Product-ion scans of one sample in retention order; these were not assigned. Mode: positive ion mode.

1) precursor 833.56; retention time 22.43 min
S, over 50%: 221.57 / 551.30
M, 10 to 50%: 294.28 / 332.04 / 552.30
W, up to 10%: 221.54 / 221.61 / 243.16 / 294.22 / 294.25 / 294.31 / 312.09 / 360.53 / 363.94 / 507.28 / 563.48 / 623.31 / 637.32 / 747.79 / 787.21 / 800.49 / 809.03

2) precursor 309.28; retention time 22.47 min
S, over 50%: 202.21 / 221.57
M, 10 to 50%: 196.73 / 196.81 / 196.89 / 294.28
W, up to 10%: 83.01 / 86.86 / 87.47 / 87.50 / 88.68 / 91.05 / 95.08 / 121.10 / 154.87 / 168.75 / 221.62 / 272.17

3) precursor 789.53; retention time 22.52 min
S, over 50%: 221.57 / 507.28
M, 10 to 50%: 294.30 / 332.04 / 508.28
W, up to 10%: 221.61 / 221.64 / 294.33 / 334.25 / 356.41 / 359.94 / 360.73 / 363.93 / 463.25 / 530.49 / 536.96 / 562.70 / 563.11 / 563.49 / 563.89 / 579.29 / 787.22

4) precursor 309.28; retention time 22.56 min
S, over 50%: 202.21 / 221.58
M, 10 to 50%: 196.73 / 196.81 / 202.13 / 202.30 / 294.34
W, up to 10%: 83.01 / 87.45 / 87.47 / 87.49 / 95.08 / 109.10 / 121.10 / 184.04 / 196.76 / 196.85 / 196.89 / 202.38 / 242.03 / 294.42 / 294.44

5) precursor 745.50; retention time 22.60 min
S, over 50%: 202.21 / 221.58 / 463.25
M, 10 to 50%: 196.81 / 196.89 / 202.13 / 202.30 / 294.31 / 332.04 / 464.25
W, up to 10%: 196.71 / 196.73 / 196.76 / 196.86 / 294.39 / 360.54 / 360.74 / 419.22 / 535.27 / 561.57 / 561.95 / 563.50

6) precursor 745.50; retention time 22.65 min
S, over 50%: 202.21 / 221.58 / 294.28 / 463.25
M, 10 to 50%: 196.73 / 196.81 / 202.13 / 202.30 / 332.05
W, up to 10%: 196.76 / 196.86 / 196.89 / 221.56 / 294.21 / 294.24 / 419.23 / 464.25 / 535.27 / 561.96 / 563.12 / 563.51 / 745.49

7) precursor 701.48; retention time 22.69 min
S, over 50%: 202.21 / 221.58 / 419.22
M, 10 to 50%: 196.72 / 196.80 / 196.88 / 202.13 / 202.29 / 294.30 / 332.05
W, up to 10%: 184.04 / 196.75 / 196.83 / 196.85 / 294.35 / 312.10 / 360.55 / 420.23 / 491.25 / 563.52 / 613.43 / 701.47

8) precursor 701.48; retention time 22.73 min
S, over 50%: 202.21 / 221.58
M, 10 to 50%: 196.73 / 196.81 / 202.13 / 202.29 / 294.26 / 294.27 / 294.31 / 332.05 / 419.22
W, up to 10%: 196.67 / 196.76 / 196.85 / 196.89 / 294.34 / 363.94 / 420.22 / 561.59 / 562.74 / 563.52 / 701.47

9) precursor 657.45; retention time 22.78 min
S, over 50%: 202.21 / 221.59 / 294.31
M, 10 to 50%: 196.81 / 202.12 / 202.29 / 332.05 / 375.20
W, up to 10%: 184.05 / 196.73 / 196.76 / 196.83 / 196.86 / 196.89 / 202.04 / 363.94 / 376.20 / 561.97 / 562.75 / 563.14 / 563.53 / 657.45

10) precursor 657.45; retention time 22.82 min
S, over 50%: 202.21 / 221.58
M, 10 to 50%: 196.80 / 202.13 / 202.29 / 294.31 / 332.05 / 375.20
W, up to 10%: 184.05 / 196.72 / 196.76 / 196.83 / 196.85 / 196.88 / 221.55 / 294.27 / 294.36 / 312.10 / 360.77 / 363.94 / 563.54 / 657.45

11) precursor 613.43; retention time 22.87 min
S, over 50%: 202.21 / 221.58
M, 10 to 50%: 196.72 / 196.80 / 196.88 / 202.12 / 202.29 / 294.31 / 331.17 / 332.04
W, up to 10%: 196.75 / 196.85 / 221.55 / 221.61 / 294.28 / 294.35 / 312.10 / 360.78 / 363.94 / 563.16 / 563.55 / 613.43

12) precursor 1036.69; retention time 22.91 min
S, over 50%: 294.31 / 685.45
M, 10 to 50%: 294.25 / 294.27 / 332.05 / 441.27 / 563.56 / 787.21 / 858.68 / 905.59 / 923.60
W, up to 10%: 312.09 / 360.58 / 363.94 / 562.01 / 562.79 / 596.42 / 667.43 / 808.56 / 808.95 / 877.60 / 1002.34

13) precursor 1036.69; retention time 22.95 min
S, over 50%: 294.31 / 685.45
M, 10 to 50%: 294.27 / 294.35 / 332.05 / 563.59 / 667.44 / 787.21 / 858.16 / 905.59 / 923.60
W, up to 10%: 360.80 / 441.27 / 554.35 / 596.43 / 676.13 / 695.50 / 809.03 / 858.64 / 877.58 / 882.29 / 1001.46

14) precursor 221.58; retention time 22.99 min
S, over 50%: 202.20 / 221.58
M, 10 to 50%: 73.58 / 196.80 / 196.88 / 202.12 / 202.28
W, up to 10%: 67.78 / 83.01 / 87.44 / 87.47 / 87.49 / 90.18 / 166.03 / 183.85 / 196.67 / 196.72 / 196.75 / 196.83 / 196.85 / 221.61 / 221.63

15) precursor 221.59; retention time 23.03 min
S, over 50%: 202.21 / 221.59
M, 10 to 50%: 73.58 / 196.72 / 196.80 / 196.88 / 202.12
W, up to 10%: 50.06 / 50.98 / 54.03 / 63.76 / 83.01 / 87.47 / 113.11 / 144.26 / 148.02 / 153.04 / 168.17 / 175.60 / 182.56 / 184.00

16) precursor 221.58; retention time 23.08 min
S, over 50%: 202.21 / 221.59
M, 10 to 50%: 73.58 / 196.80 / 202.12 / 202.29
W, up to 10%: 62.64 / 73.58 / 83.01 / 87.45 / 87.47 / 87.49 / 112.73 / 161.89 / 174.39 / 184.01 / 184.08 / 196.72 / 196.76 / 196.85 / 196.88 / 221.56

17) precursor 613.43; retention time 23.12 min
S, over 50%: 202.21 / 221.58
M, 10 to 50%: 196.72 / 196.80 / 202.12 / 202.29 / 294.32 / 294.34 / 332.05
W, up to 10%: 196.67 / 196.70 / 196.75 / 196.83 / 196.85 / 196.88 / 291.38 / 312.09 / 331.17 / 360.62 / 476.53 / 562.84 / 563.62

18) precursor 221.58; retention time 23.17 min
S, over 50%: 202.21 / 221.59
M, 10 to 50%: 73.58 / 196.80 / 196.88 / 202.12 / 202.29
W, up to 10%: 66.58 / 83.01 / 87.47 / 91.35 / 116.92 / 175.82 / 183.57 / 183.65 / 184.08 / 196.70 / 196.72 / 196.76 / 196.77 / 196.85 / 221.61

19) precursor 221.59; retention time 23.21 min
S, over 50%: 202.21 / 221.59
M, 10 to 50%: 73.57 / 196.72 / 196.80 / 196.88 / 202.12 / 202.29
W, up to 10%: 54.03 / 60.16 / 83.01 / 87.47 / 87.49 / 90.18 / 137.01 / 140.33 / 179.44 / 183.72 / 184.01 / 196.75 / 196.85 / 208.84

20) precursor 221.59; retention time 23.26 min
S, over 50%: 202.21 / 221.59
M, 10 to 50%: 73.57 / 196.80 / 196.88 / 202.29
W, up to 10%: 76.06 / 83.01 / 87.47 / 96.35 / 111.88 / 113.08 / 138.03 / 183.87 / 196.72 / 201.29 / 212.72

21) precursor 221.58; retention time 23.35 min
S, over 50%: 202.20 / 221.59
M, 10 to 50%: 73.58 / 196.80 / 202.12 / 202.29
W, up to 10%: 68.39 / 73.59 / 73.59 / 81.85 / 83.01 / 87.44 / 87.47 / 196.70 / 196.72 / 196.75 / 196.77 / 196.83 / 196.85 / 196.88 / 196.90 / 202.04

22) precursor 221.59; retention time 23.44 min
S, over 50%: 202.21 / 221.59
M, 10 to 50%: 73.58 / 196.80 / 202.29
W, up to 10%: 54.03 / 69.37 / 83.01 / 87.47 / 140.73 / 157.90 / 162.24 / 167.96 / 183.67 / 196.72 / 196.88

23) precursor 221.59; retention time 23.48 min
S, over 50%: 202.20 / 221.59
M, 10 to 50%: 73.58 / 196.80 / 202.12 / 202.29
W, up to 10%: 67.01 / 67.79 / 72.06 / 83.02 / 85.07 / 87.47 / 93.93 / 119.09 / 120.86 / 136.73 / 183.68 / 195.61 / 196.72 / 196.88

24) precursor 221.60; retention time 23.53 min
S, over 50%: 202.20 / 221.59
M, 10 to 50%: 73.58 / 196.80 / 196.88 / 202.12 / 202.29
W, up to 10%: 58.10 / 71.63 / 73.57 / 83.01 / 87.44 / 87.47 / 87.49 / 122.47 / 130.87 / 196.64 / 196.72 / 196.75 / 196.83 / 196.85 / 221.62

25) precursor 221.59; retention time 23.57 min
S, over 50%: 202.21 / 221.60
M, 10 to 50%: 73.58 / 196.72 / 196.80 / 196.88 / 202.29
W, up to 10%: 82.02 / 83.01 / 87.47 / 98.34 / 111.56 / 129.01 / 135.56 / 160.16 / 163.39 / 183.40 / 184.05

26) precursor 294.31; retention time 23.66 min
S, over 50%: 202.21 / 221.60
M, 10 to 50%: 73.58 / 196.72 / 196.80 / 202.12 / 202.29 / 294.31
W, up to 10%: 83.01 / 87.44 / 87.46 / 87.49 / 105.71 / 119.36 / 138.10 / 184.06 / 184.14 / 196.67 / 196.75 / 196.84 / 196.87 / 221.57

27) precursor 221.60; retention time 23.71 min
S, over 50%: 202.20 / 221.60
M, 10 to 50%: 73.58 / 196.80 / 202.12 / 202.29
W, up to 10%: 73.57 / 73.58 / 79.71 / 83.01 / 87.47 / 87.49 / 96.00 / 120.04 / 183.92 / 196.72 / 196.75 / 196.85 / 196.88 / 196.89 / 202.18 / 221.55

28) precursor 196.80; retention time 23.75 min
S, over 50%: 55.40 / 196.79
M, 10 to 50%: 73.59 / 73.59 / 83.01 / 87.46 / 196.67 / 196.70 / 196.71 / 196.74 / 196.84 / 196.88
W, up to 10%: 65.81 / 71.47 / 85.89 / 110.62 / 135.60 / 152.10 / 162.45 / 184.14 / 196.82 / 196.96

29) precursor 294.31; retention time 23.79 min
S, over 50%: 202.20 / 221.60
M, 10 to 50%: 196.72 / 196.80 / 202.12 / 202.29 / 294.30 / 294.32
W, up to 10%: 73.57 / 73.58 / 83.01 / 87.47 / 87.49 / 90.24 / 140.96 / 184.08 / 196.75 / 196.83 / 196.85 / 196.88 / 202.18 / 221.63

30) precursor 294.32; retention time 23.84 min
S, over 50%: 202.20 / 221.60
M, 10 to 50%: 73.58 / 196.79 / 294.32
W, up to 10%: 74.06 / 76.88 / 83.01 / 84.12 / 87.46 / 96.94 / 100.51 / 140.77 / 158.97 / 184.15 / 196.71 / 196.87 / 253.97 / 261.60 / 294.42

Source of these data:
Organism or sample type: Actinomycetes
Preparation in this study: Actinomycete culture extracts (ethyl acetate, DCM/MeOH and other fractions); UltiMate 3000 UPLC with Bruker Maxis Q-TOF, ESI.
Project: T ISH SEVEN STRAIN MODELLING
